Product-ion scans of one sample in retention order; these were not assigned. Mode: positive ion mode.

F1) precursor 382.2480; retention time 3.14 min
100.112 = 100
100.118 = 25
114.096 = 8
284.085 = 8
239.109 = 7
157.146 = 6
126.065 = 6
116.072 = 6
365.202 = 6
262.071 = 5

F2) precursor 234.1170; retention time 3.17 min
152.069 = 100
152.077 = 55
188.142 = 42
134.060 = 27
159.102 = 21
188.153 = 17
134.897 = 14
160.111 = 14
106.070 = 14
117.073 = 13

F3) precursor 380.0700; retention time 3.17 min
266.184 = 100
107.072 = 84
346.108 = 81
134.045 = 56
260.132 = 52
202.061 = 50
218.036 = 47
138.055 = 44
322.206 = 43
262.117 = 41

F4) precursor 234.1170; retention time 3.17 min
152.070 = 100
152.081 = 36
216.116 = 26
117.071 = 23
160.113 = 21
189.144 = 20
106.071 = 19
136.967 = 19
117.066 = 17
79.060 = 16

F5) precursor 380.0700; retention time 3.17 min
266.188 = 100
218.044 = 65
340.162 = 39
218.053 = 39
289.131 = 38
363.195 = 38
235.140 = 33
282.062 = 32
283.144 = 29
181.093 = 22

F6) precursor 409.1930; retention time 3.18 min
264.130 = 100
151.133 = 94
175.121 = 64
229.122 = 52
173.098 = 50
392.285 = 49
346.191 = 48
391.262 = 48
235.148 = 47
185.101 = 46

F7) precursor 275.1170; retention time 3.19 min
112.111 = 100
112.118 = 74
99.089 = 56
229.112 = 43
109.078 = 41
89.046 = 36
229.131 = 30
202.117 = 28
187.046 = 26
176.022 = 24

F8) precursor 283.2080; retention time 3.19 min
112.112 = 100
113.117 = 12
100.113 = 11
172.132 = 11
140.145 = 9
209.086 = 6
81.076 = 5
83.086 = 5
140.139 = 5
190.003 = 4

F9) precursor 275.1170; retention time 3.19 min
141.023 = 100
112.106 = 46
162.072 = 46
247.112 = 39
226.109 = 36
270.900 = 36
134.097 = 36
120.086 = 33
155.084 = 33
148.074 = 32

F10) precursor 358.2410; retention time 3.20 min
114.093 = 100
340.264 = 95
100.114 = 90
245.183 = 87
213.198 = 80
209.168 = 75
245.194 = 63
341.242 = 57
228.160 = 51
210.154 = 46

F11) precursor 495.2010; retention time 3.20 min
495.200 = 100
331.107 = 73
126.097 = 64
268.173 = 42
215.106 = 34
189.092 = 29
271.151 = 27
72.085 = 25
112.108 = 24
331.088 = 24

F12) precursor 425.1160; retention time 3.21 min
264.121 = 100
326.022 = 83
263.143 = 72
389.160 = 66
408.238 = 56
181.112 = 52
282.137 = 52
341.153 = 50
283.120 = 49
194.037 = 47

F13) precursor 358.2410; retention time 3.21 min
100.113 = 100
245.188 = 85
196.171 = 72
341.244 = 65
213.195 = 64
340.261 = 52
209.166 = 47
210.151 = 45
322.248 = 25
114.093 = 21

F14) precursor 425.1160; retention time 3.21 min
341.145 = 100
341.158 = 84
401.157 = 59
244.104 = 49
215.150 = 48
353.414 = 45
161.014 = 40
127.043 = 40
389.114 = 39
341.169 = 37

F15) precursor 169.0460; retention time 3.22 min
115.055 = 100
142.063 = 12
167.066 = 5
154.081 = 4
123.092 = 4
154.072 = 3
142.083 = 3
123.084 = 3
143.070 = 3
127.042 = 2

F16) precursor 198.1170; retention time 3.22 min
181.076 = 100
154.066 = 62
77.040 = 38
163.015 = 26
116.983 = 23
116.975 = 22
120.954 = 15
127.066 = 15
95.079 = 14
115.060 = 14

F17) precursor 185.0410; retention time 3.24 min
167.061 = 100
140.050 = 63
168.070 = 10
130.067 = 5
141.048 = 3
143.074 = 3
134.076 = 3
98.097 = 2
122.104 = 2
157.081 = 2

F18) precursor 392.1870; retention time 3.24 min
334.389 = 100
174.145 = 73
215.046 = 69
128.062 = 68
305.164 = 48
213.146 = 47
347.137 = 42
231.110 = 40
192.034 = 37
186.057 = 36

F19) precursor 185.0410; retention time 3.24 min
167.061 = 100
140.050 = 41
168.064 = 11
141.050 = 7
98.961 = 4
84.958 = 4
130.069 = 4
141.059 = 4
113.037 = 4
157.074 = 4

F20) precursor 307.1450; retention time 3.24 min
177.058 = 100
177.049 = 65
145.028 = 32
224.098 = 23
178.066 = 18
178.056 = 15
226.112 = 11
198.133 = 10
163.082 = 10
110.981 = 9

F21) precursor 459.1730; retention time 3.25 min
297.146 = 100
280.118 = 26
116.072 = 26
230.080 = 24
280.127 = 16
174.034 = 14
298.151 = 12
182.079 = 11
388.199 = 11
262.111 = 10

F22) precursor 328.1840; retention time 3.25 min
204.979 = 100
116.070 = 66
86.099 = 36
204.988 = 34
136.076 = 32
160.991 = 24
185.161 = 24
72.080 = 19
91.056 = 17
243.135 = 17

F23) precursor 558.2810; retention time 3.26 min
459.202 = 100
460.200 = 40
297.143 = 37
280.126 = 16
413.275 = 10
315.125 = 9
541.246 = 9
549.697 = 8
444.333 = 8
298.157 = 7

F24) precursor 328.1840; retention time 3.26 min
204.981 = 100
116.071 = 41
204.992 = 33
86.100 = 17
160.992 = 13
116.080 = 12
161.001 = 9
72.081 = 8
185.171 = 8
246.097 = 7

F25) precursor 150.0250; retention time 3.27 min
135.033 = 100
107.037 = 79
95.052 = 42
95.046 = 25
79.045 = 21
65.040 = 12
123.046 = 8
77.038 = 8
122.059 = 7
132.046 = 7

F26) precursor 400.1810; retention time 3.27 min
184.074 = 100
104.107 = 49
86.096 = 11
112.112 = 9
229.987 = 9
382.201 = 9
124.996 = 8
238.153 = 8
217.149 = 7
318.221 = 7

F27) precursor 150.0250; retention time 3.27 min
135.032 = 100
107.037 = 85
95.050 = 64
107.044 = 30
79.043 = 20
106.028 = 20
77.044 = 14
94.049 = 13
108.090 = 12
103.062 = 8

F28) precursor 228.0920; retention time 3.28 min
128.038 = 100
100.042 = 59
82.031 = 55
128.031 = 44
112.111 = 14
123.078 = 11
110.024 = 11
83.084 = 10
100.964 = 10
84.045 = 9

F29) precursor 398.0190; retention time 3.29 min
357.020 = 100
311.011 = 21
358.024 = 15
339.012 = 14
313.032 = 14
239.087 = 11
369.164 = 9
207.120 = 9
284.178 = 9
285.042 = 8

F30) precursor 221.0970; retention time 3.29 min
121.040 = 100
139.049 = 52
139.057 = 14
154.073 = 6
94.067 = 6
105.064 = 4
105.070 = 3
181.077 = 3
122.030 = 3
203.121 = 3

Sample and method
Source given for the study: cover crops
Preparation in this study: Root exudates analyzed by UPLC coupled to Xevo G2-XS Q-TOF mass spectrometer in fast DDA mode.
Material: root exudate
Study: CoverCrop RootExudates LCMS/MS DDA
Accession: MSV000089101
